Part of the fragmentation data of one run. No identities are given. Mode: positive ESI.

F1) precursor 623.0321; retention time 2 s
248.977:119 292.931:128 393.967:256 455.988:123 475.999:204 477.991:222 478.989:105 540.006:622 558.020:370 623.032:999

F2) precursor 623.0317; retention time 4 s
125.992:186 351.963:160 395.971:199 413.975:151 455.986:154 477.986:578 540.004:688 540.062:196 558.014:259 623.032:999

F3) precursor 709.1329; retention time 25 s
170.126:62 348.900:43 540.010:60 621.726:62 622.032:999 622.133:97 623.029:147 623.042:102 635.144:62

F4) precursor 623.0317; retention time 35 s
289.941:272 331.951:186 413.981:249 415.971:243 455.990:264 477.991:174 540.005:999 541.013:221 558.021:174 623.029:834

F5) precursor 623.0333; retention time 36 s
248.976:136 310.017:127 333.947:139 413.978:285 455.987:120 475.990:206 477.988:556 540.005:999 558.015:192 623.035:630

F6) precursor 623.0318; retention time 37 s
331.951:147 333.949:141 351.955:137 415.967:151 455.988:129 475.995:213 477.989:493 540.007:999 558.019:205 623.031:677

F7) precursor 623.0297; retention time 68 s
274.930:149 351.960:115 393.971:188 413.977:184 475.991:141 477.991:354 540.007:645 541.011:133 558.021:343 623.031:999

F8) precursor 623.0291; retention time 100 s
291.942:122 331.948:287 351.959:150 352.938:137 393.966:157 413.980:136 477.988:282 540.006:756 558.016:316 623.030:999

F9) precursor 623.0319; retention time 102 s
289.941:181 331.955:175 371.966:177 393.973:231 455.983:283 475.988:449 477.990:613 478.051:193 540.007:762 623.034:999

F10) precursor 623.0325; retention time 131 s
331.949:167 350.956:165 413.975:259 415.978:199 455.986:318 475.988:235 477.994:199 540.005:678 558.010:312 623.030:999

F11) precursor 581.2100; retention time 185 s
99.047:140 139.035:229 155.078:150 163.045:127 247.120:125 267.101:146 302.099:999 303.103:225 304.110:184 358.059:123

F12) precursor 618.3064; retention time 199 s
199.105:244 227.102:367 331.945:252 333.951:328 413.974:186 415.970:343 455.990:519 475.993:210 477.985:388 540.006:999

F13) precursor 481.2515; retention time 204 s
120.078:67 136.076:40 139.037:147 181.838:40 219.089:43 220.044:41 252.121:999 253.122:135 255.146:53 261.299:37

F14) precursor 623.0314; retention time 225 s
125.993:140 249.127:142 331.952:192 393.970:279 475.995:138 477.995:344 540.008:999 541.007:217 558.016:160 623.032:577

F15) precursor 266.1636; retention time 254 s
128.051:186 170.058:304 179.060:659 180.061:189 194.048:464 207.088:238 211.051:266 226.037:999 249.133:191 251.044:480

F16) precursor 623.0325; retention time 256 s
331.953:292 393.973:221 415.963:211 455.992:235 457.982:242 477.993:527 540.005:999 541.016:254 558.016:400 623.031:844

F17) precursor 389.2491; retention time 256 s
117.041:117 149.023:279 161.061:99 204.170:101 217.102:99 316.148:165 327.131:106 364.187:99 387.181:99 389.250:999

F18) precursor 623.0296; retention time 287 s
331.098:282 331.952:350 351.969:248 397.926:248 455.992:282 475.995:584 477.991:509 540.003:999 558.013:652 623.036:924

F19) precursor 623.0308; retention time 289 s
178.819:205 331.149:222 351.213:186 415.967:256 455.990:186 475.997:361 477.988:318 540.004:728 558.018:254 623.027:999

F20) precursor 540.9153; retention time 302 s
153.000:145 210.066:174 352.947:565 354.948:650 355.950:210 379.031:238 381.033:288 459.953:148 538.916:376 540.916:999

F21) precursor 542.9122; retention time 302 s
153.000:348 200.955:259 210.069:303 352.947:492 354.944:840 379.033:999 380.037:273 381.029:996 382.029:180 540.910:534

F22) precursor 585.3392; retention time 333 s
121.068:170 123.116:255 160.069:260 202.108:308 216.123:999 217.129:285 324.220:246 371.216:873 372.224:220 585.339:175

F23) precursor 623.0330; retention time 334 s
213.091:117 414.991:156 415.970:200 477.989:188 494.005:142 540.008:386 541.012:191 558.026:164 621.417:714 623.030:999

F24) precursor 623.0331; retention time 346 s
282.278:333 324.180:206 353.946:206 413.972:259 477.987:458 540.010:539 541.011:252 558.017:347 619.398:256 623.035:999

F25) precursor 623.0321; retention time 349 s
264.261:198 287.948:205 331.949:225 393.972:227 413.974:335 475.993:205 477.989:232 540.007:796 558.013:373 623.032:999

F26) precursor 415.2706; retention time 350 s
107.049:210 149.059:191 163.115:362 173.071:209 187.087:478 213.068:296 215.081:999 216.087:258 219.176:343 267.122:419

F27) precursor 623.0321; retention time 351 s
292.920:196 332.128:199 333.168:219 351.958:187 455.984:246 477.987:365 540.006:999 541.002:199 558.013:196 623.028:787

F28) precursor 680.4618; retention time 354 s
226.151:204 351.122:158 417.180:155 421.221:158 435.850:177 437.191:163 487.318:185 589.046:155 663.232:158 680.458:999

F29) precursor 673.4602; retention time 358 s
140.020:159 148.127:161 233.173:161 317.205:199 341.205:945 342.205:232 357.199:559 358.201:172 359.216:999 360.217:463

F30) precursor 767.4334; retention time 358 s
316.293:91 335.198:92 337.236:113 439.271:105 450.263:102 453.187:999 454.191:333 454.246:111 455.199:101 575.361:91

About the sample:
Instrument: maXis
Study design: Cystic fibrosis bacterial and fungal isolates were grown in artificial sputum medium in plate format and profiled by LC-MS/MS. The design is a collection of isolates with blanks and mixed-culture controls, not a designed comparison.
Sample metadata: run type: blank
Data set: CF Strains ASM Media
Tags: Cystic Fibrosis, isolates, pathogen
MassIVE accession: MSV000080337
